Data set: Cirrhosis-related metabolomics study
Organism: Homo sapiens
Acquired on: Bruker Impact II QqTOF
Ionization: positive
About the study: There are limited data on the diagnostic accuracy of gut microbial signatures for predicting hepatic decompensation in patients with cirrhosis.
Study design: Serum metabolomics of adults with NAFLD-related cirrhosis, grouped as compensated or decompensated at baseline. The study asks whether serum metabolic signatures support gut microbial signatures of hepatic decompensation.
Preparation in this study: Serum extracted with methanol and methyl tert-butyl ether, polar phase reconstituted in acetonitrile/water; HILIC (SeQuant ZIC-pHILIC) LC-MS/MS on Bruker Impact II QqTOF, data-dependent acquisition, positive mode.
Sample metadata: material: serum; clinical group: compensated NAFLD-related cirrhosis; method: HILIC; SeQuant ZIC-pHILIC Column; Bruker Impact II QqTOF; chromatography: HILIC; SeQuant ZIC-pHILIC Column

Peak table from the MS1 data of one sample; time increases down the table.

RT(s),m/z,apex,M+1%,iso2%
1293,116.986,6.6e2,-,-
1293,73.065,6.1e2,-,-
1293,305.967,6.0e2,-,-
1298,140.069,7.5e2,-,-
1299,163.019,7.6e2,-,-
1301,246.207,9.2e2,-,-
1303,128.071,7.9e2,-,-
1304,125.071,5.7e2,-,-
1306,116.986,6.6e2,-,-
1306,305.965,5.7e2,-,-
1307,329.210,6.2e2,-,-
1308,177.008,5.2e2,-,-
1308,172.989,4.9e2,-,-
1309,217.038,7.2e2,-,-
1312,219.052,6.8e2,-,-
1313,177.007,5.8e2,-,-
1315,116.986,5.7e2,-,-
1315,128.071,4.8e2,-,-
1315,158.997,9.2e2,-,-
1316,219.054,7.5e2,-,-
1316,125.071,6.7e2,-,-
1325,116.986,6.0e2,-,-
1327,73.065,5.2e2,-,-
1327,177.007,5.8e2,-,-
1328,140.068,5.1e2,-,-
1330,158.997,9.3e2,-,-
1332,311.199,1.2e3,-,-
1332,173.985,6.2e2,-,-
1334,116.986,4.7e2,-,-
1336,177.007,6.6e2,-,-
1338,125.071,8.3e2,-,-
1338,73.065,5.2e2,-,-
1341,315.231,9.5e2,-,-
1342,140.069,6.5e2,-,-
1342,125.072,6.1e2,-,-
1346,140.069,5.2e2,-,-
1346,177.007,6.0e2,-,-
1347,86.096,4.1e2,-,-
1349,73.065,4.9e2,-,-
1350,125.071,4.8e2,-,-
1351,219.053,5.2e2,-,-
1353,132.103,5.5e2,-,-
1354,82.026,7.0e2,-,-
1354,305.966,6.6e2,-,-
1355,172.989,5.9e2,-,-
1357,140.069,4.9e2,-,-
1358,177.007,5.3e2,-,-
1358,329.210,6.5e2,-,-
1359,173.985,5.8e2,-,-
1360,116.987,6.9e2,-,-
1360,219.052,5.2e2,-,-
1363,163.018,8.0e2,-,-
1363,125.071,4.7e2,-,-
1364,329.210,6.5e2,-,-
1364,73.065,4.7e2,-,-
1365,217.038,8.7e2,-,-
1365,140.069,7.6e2,-,-
1368,177.007,6.9e2,-,-
1368,162.035,4.0e2,-,-
1369,116.986,6.3e2,-,-
1370,132.102,5.6e2,-,-
1370,158.997,8.2e2,-,-
1371,140.070,4.4e2,-,-
1372,329.210,6.6e2,-,-
1372,157.017,1.1e3,-,-
1374,217.038,1.1e3,-,-
1374,205.064,3.8e2,-,-
1375,140.069,4.4e2,-,-
1378,173.986,6.2e2,-,-
1380,219.054,4.1e2,-,-
1380,143.055,5.4e2,-,-
1381,163.019,7.2e2,-,-
1382,305.966,5.8e2,-,-
1383,329.212,6.8e2,-,-
1383,140.068,6.2e2,-,-
1383,173.985,5.0e2,-,-
1384,82.026,8.7e2,-,-
1386,305.966,5.0e2,-,-
1389,219.053,5.1e2,-,-
1389,329.210,6.3e2,-,-
1390,125.072,5.7e2,-,-
1390,158.997,5.2e2,-,-
1390,81.031,8.6e2,-,-
1393,116.987,5.5e2,-,-
1395,73.064,5.3e2,-,-
1396,235.048,6.0e2,-,-
1397,305.965,5.3e2,-,-
1397,125.071,5.2e2,-,-
1398,177.007,4.0e2,-,-
1398,175.028,7.3e2,-,-
1399,73.065,3.9e2,-,-
1400,162.034,5.1e2,-,-
1400,72.081,4.9e2,-,-
1400,163.019,8.3e2,-,-
1401,158.998,5.8e2,-,-
1402,143.054,5.4e2,-,-
1403,305.968,6.3e2,-,-
1404,177.007,6.0e2,-,-
1407,175.028,6.7e2,-,-
1407,235.048,5.1e2,-,-
1409,132.102,4.4e2,-,-
1411,81.031,7.8e2,-,-
1411,128.071,4.4e2,-,-
1411,143.054,4.3e2,-,-
1415,82.026,9.3e2,-,-
1416,73.065,6.5e2,-,-
1417,162.034,6.2e2,-,-
1418,143.054,6.3e2,-,-
1419,305.966,5.3e2,-,-
1421,125.071,5.3e2,-,-
1422,235.049,5.0e2,-,-
1424,162.034,5.6e2,-,-
1425,173.986,4.9e2,-,-
1425,235.047,4.4e2,-,-
1427,143.054,6.3e2,-,-
1427,125.071,6.2e2,-,-
1427,305.967,5.9e2,-,-
1429,175.028,7.5e2,-,-
1431,140.069,6.1e2,-,-
1433,217.039,9.0e2,-,-
1435,132.102,6.5e2,-,-
1435,125.071,6.4e2,-,-
1438,177.008,6.5e2,-,-
1441,158.997,8.3e2,-,-
1441,305.967,4.7e2,-,-
1441,329.211,7.6e2,-,-
1442,175.028,7.6e2,-,-
1444,81.031,7.9e2,-,-
1444,305.965,4.7e2,-,-
1447,315.231,1.2e3,-,-
1449,217.036,5.1e2,-,-
1451,305.967,6.3e2,-,-
1452,219.053,5.0e2,-,-
1453,329.209,1.0e3,-,-
1455,140.069,4.6e2,-,-
1457,128.071,4.2e2,-,-
1458,143.055,5.4e2,-,-
1459,312.205,4.0e2,-,-
1460,177.007,4.9e2,-,-
1461,81.031,5.9e2,-,-
1461,158.996,6.1e2,-,-
1464,128.071,6.9e2,-,-
1464,143.054,4.3e2,-,-
1465,217.039,7.8e2,-,-
1465,172.990,5.3e2,-,-
1465,235.049,5.0e2,-,-
1466,82.026,7.7e2,-,-
1466,219.053,6.0e2,-,-
1467,116.986,4.7e2,-,-
1468,173.986,6.1e2,-,-
1469,82.026,7.0e2,-,-
1469,132.102,5.1e2,-,-
1470,125.071,6.0e2,-,-
1471,315.231,1.2e3,-,-
1471,143.054,6.7e2,-,-
1473,329.213,6.7e2,-,-
1475,73.064,5.3e2,-,-
1475,177.006,4.5e2,-,-
1476,82.026,8.2e2,-,-
1477,158.997,6.2e2,-,-
1478,143.054,6.3e2,-,-
1478,128.071,6.5e2,-,-
1479,116.071,4.7e2,-,-
1481,305.966,5.4e2,-,-
1481,73.064,4.8e2,-,-
1484,175.028,8.0e2,-,-
1484,217.039,6.7e2,-,-
1486,82.026,6.2e2,-,-
1489,329.210,8.3e2,-,-
1489,81.031,9.5e2,-,-
1493,158.997,7.3e2,-,-
1495,205.066,4.4e2,-,-
1496,315.231,1.2e3,-,-
1498,163.018,8.0e2,-,-
1499,158.997,7.7e2,-,-
1499,128.071,5.8e2,-,-
1502,125.071,6.8e2,-,-
1502,217.038,7.5e2,-,-
1502,132.103,5.3e2,-,-
1502,177.006,4.3e2,-,-
1503,329.210,6.9e2,-,-
1507,329.209,5.5e2,-,-
1507,221.086,4.4e2,-,-
1507,131.118,5.7e2,-,-
1508,82.026,7.5e2,-,-
1508,329.211,7.2e2,-,-
1508,132.102,4.8e2,-,-
1509,203.075,4.9e2,-,-
1509,128.071,4.9e2,-,-
1511,159.050,5.2e2,-,-
1511,73.064,4.2e2,-,-
1514,329.211,8.3e2,-,-
1514,221.087,5.1e2,-,-
1516,116.986,4.3e2,-,-
1517,125.072,6.8e2,-,-
1517,175.028,7.0e2,-,-
1518,205.066,4.2e2,-,-
1519,128.071,5.5e2,-,-
1520,158.997,8.5e2,-,-
1520,159.050,5.3e2,-,-
1521,315.230,9.3e2,-,-
1521,305.967,4.5e2,-,-
1522,73.064,3.9e2,-,-
1522,217.038,6.9e2,-,-
1522,131.119,5.2e2,-,-
1524,125.071,6.3e2,-,-
1525,140.069,4.7e2,-,-
1526,315.231,1.1e3,-,-
1526,82.026,8.1e2,-,-
1528,221.086,7.2e2,-,-
1528,155.975,8.1e2,-,-
1529,73.065,6.3e2,-,-
1529,173.985,5.3e2,-,-
1530,81.031,9.6e2,-,-
1530,159.051,5.9e2,-,-
1531,143.055,8.5e2,-,-
1532,172.990,4.3e2,-,-
1532,203.077,4.0e2,-,-
1534,104.992,7.8e2,-,-
1534,128.071,5.9e2,-,-
1535,159.051,6.2e2,-,-
1536,73.064,4.7e2,-,-
1538,329.209,7.8e2,-,-
1538,173.985,7.0e2,-,-
1538,201.060,4.9e2,-,-
1539,163.018,7.8e2,-,-
1540,203.076,7.7e2,-,-
1540,159.050,6.3e2,-,-
1542,104.992,7.0e2,-,-
1543,125.071,6.6e2,-,-
1544,217.038,7.3e2,-,-
1546,329.212,8.1e2,-,-
1547,159.051,6.1e2,-,-
1547,82.026,5.4e2,-,-
1550,158.997,5.8e2,-,-
1550,201.062,5.7e2,-,-
1550,73.065,4.7e2,-,-
1552,219.053,4.8e2,-,-
1552,159.050,5.8e2,-,-
1552,172.989,4.3e2,-,-
1553,315.231,1.3e3,-,-
1554,128.071,5.4e2,-,-
1554,125.071,4.7e2,-,-
1555,82.026,7.8e2,-,-
1556,155.975,7.3e2,-,-
1557,81.031,6.6e2,-,-
1557,141.040,5.0e2,-,-
1559,201.061,7.9e2,-,-
1559,125.071,5.6e2,-,-
1559,175.027,7.6e2,-,-
1560,173.985,4.1e2,-,-
1561,163.019,8.1e2,-,-
1562,217.038,5.7e2,-,-
1563,158.997,5.3e2,-,-
1563,128.071,5.5e2,-,-
1564,82.026,5.5e2,-,-
1565,73.065,4.9e2,-,-
1565,125.071,7.5e2,-,-
1566,162.035,6.4e2,-,-
1567,172.990,4.9e2,-,-
1567,173.986,4.0e2,-,-
1568,217.038,7.4e2,-,-
1569,221.086,7.5e2,-,-
1569,82.026,7.0e2,-,-
1571,128.071,4.5e2,-,-
1573,329.213,8.0e2,-,-
1573,141.040,6.4e2,-,-
1574,201.060,6.4e2,-,-
1574,158.996,3.8e2,-,-
1575,329.208,6.3e2,-,-
1575,73.065,4.9e2,-,-
1577,131.119,6.1e2,-,-
1577,125.072,4.7e2,-,-
1577,163.019,6.5e2,-,-
1577,162.033,4.1e2,-,-
1580,141.040,8.4e2,-,-
1580,104.992,7.5e2,-,-
1580,217.038,5.4e2,-,-
1580,173.986,4.4e2,-,-
1580,203.076,1.1e3,-,-
1581,82.026,6.1e2,-,-
1581,175.028,6.6e2,-,-
1581,116.986,4.8e2,-,-
1582,81.031,9.3e2,-,-
1583,217.038,6.1e2,-,-
1584,158.997,5.1e2,-,-
1585,173.985,5.7e2,-,-
1587,155.974,9.5e2,-,-
1589,158.997,5.4e2,-,-
1589,125.072,6.1e2,-,-
1590,128.071,4.4e2,-,-
1591,173.985,5.8e2,-,-
1593,82.026,7.5e2,-,-
1593,217.038,5.3e2,-,-
1595,158.996,5.7e2,-,-
1595,175.028,5.7e2,-,-
1596,125.071,6.4e2,-,-
1596,73.065,6.4e2,-,-
1597,163.019,8.6e2,-,-
1597,173.985,6.5e2,-,-
1598,329.208,6.4e2,-,-
1598,158.996,6.4e2,-,-
1600,217.037,5.7e2,-,-
1601,329.210,7.0e2,-,-
1601,177.007,4.7e2,-,-
1601,128.071,4.2e2,-,-
1601,104.992,8.0e2,-,-
1602,158.997,6.0e2,-,-
1603,175.028,5.7e2,-,-
1603,219.071,4.9e2,-,-
1606,177.007,4.6e2,-,-
1607,203.076,9.4e2,-,-
1608,219.071,5.8e2,-,-
1608,82.026,7.1e2,-,-
1609,221.087,1.0e3,-,-
1610,162.032,4.8e2,-,-
1611,175.029,6.5e2,-,-
1611,81.031,8.0e2,-,-
1612,311.200,1.4e3,-,-
1613,201.061,8.1e2,-,-
1614,315.232,1.1e3,-,-
1614,312.202,5.3e2,-,-
1615,143.054,1.3e3,-,-
1617,203.075,9.6e2,-,-
1617,128.070,5.2e2,-,-
1617,217.038,6.6e2,-,-
1617,219.071,5.0e2,-,-
1618,82.026,7.5e2,-,-
1620,158.996,6.1e2,-,-
1623,173.986,5.5e2,-,-
1624,159.051,1.0e3,-,-
1624,116.986,4.2e2,-,-
1624,205.067,3.9e2,-,-
1625,219.071,7.3e2,-,-
1625,73.065,5.9e2,-,-
1626,141.040,7.2e2,-,-
1628,157.018,8.6e2,-,-
1629,172.990,5.1e2,-,-
1630,81.031,8.0e2,-,-
1630,161.066,6.9e2,-,-
1630,217.038,5.1e2,-,-
1631,104.992,6.0e2,-,-
1633,315.231,1.2e3,-,-
1634,221.086,7.0e2,-,-
1634,175.028,5.9e2,-,-
1635,82.026,8.4e2,-,-
1637,329.207,4.8e2,-,-
1639,219.071,5.0e2,-,-
1639,132.102,5.8e2,-,-
1639,125.071,5.3e2,-,-
1639,411.252,4.6e2,-,-
1641,435.248,7.5e2,-,-
1641,141.040,6.6e2,-,-
1643,221.087,5.7e2,-,-
1646,183.139,4.8e2,-,-
1646,155.974,8.2e2,-,-
1649,131.118,4.6e2,-,-
1649,681.480,1.0e3,-,-
1649,172.133,9.6e2,-,-
1649,277.179,6.9e2,-,-
1652,171.102,5.4e2,-,-
1652,114.091,5.0e2,-,-
1652,244.190,7.0e2,-,-
1652,294.206,4.8e2,-,-
1653,226.179,5.7e2,-,-
1653,329.210,5.0e2,-,-
1653,241.216,4.9e2,-,-
1653,177.055,1.0e3,-,-
1654,175.148,6.0e2,-,-
1654,663.451,5.2e2,-,-
1654,297.242,8.0e2,-,-
1655,329.004,7.8e2,-,-
1655,309.281,4.2e2,-,-
1655,459.250,7.4e2,-,-
1656,111.117,6.8e2,-,-
1657,476.276,7.2e2,-,-
1657,155.107,7.9e2,-,-
1657,209.154,6.5e2,-,-
1657,269.211,5.2e2,-,-
1658,313.143,8.6e2,-,-
1658,325.273,5.3e2,-,-
1658,391.281,4.3e2,-,-
1658,437.265,5.7e2,-,-
1659,255.195,5.7e2,-,-
1659,227.200,4.1e2,-,-
1659,323.294,3.6e2,-,-
1660,338.341,1.2e3,-,-
1660,214.180,4.9e2,-,-
1660,269.247,9.9e2,-,-
1660,229.179,5.6e2,-,-
1660,81.031,4.9e2,-,-
1660,459.250,8.8e2,-,-
1661,311.258,5.8e2,-,-
1661,91.053,5.2e2,-,-
1661,111.081,4.5e2,-,-
1662,255.193,6.8e2,-,-
1662,297.241,6.6e2,-,-
1662,476.276,6.4e2,-,-
1662,131.118,6.1e2,-,-
1663,205.086,7.1e2,-,-
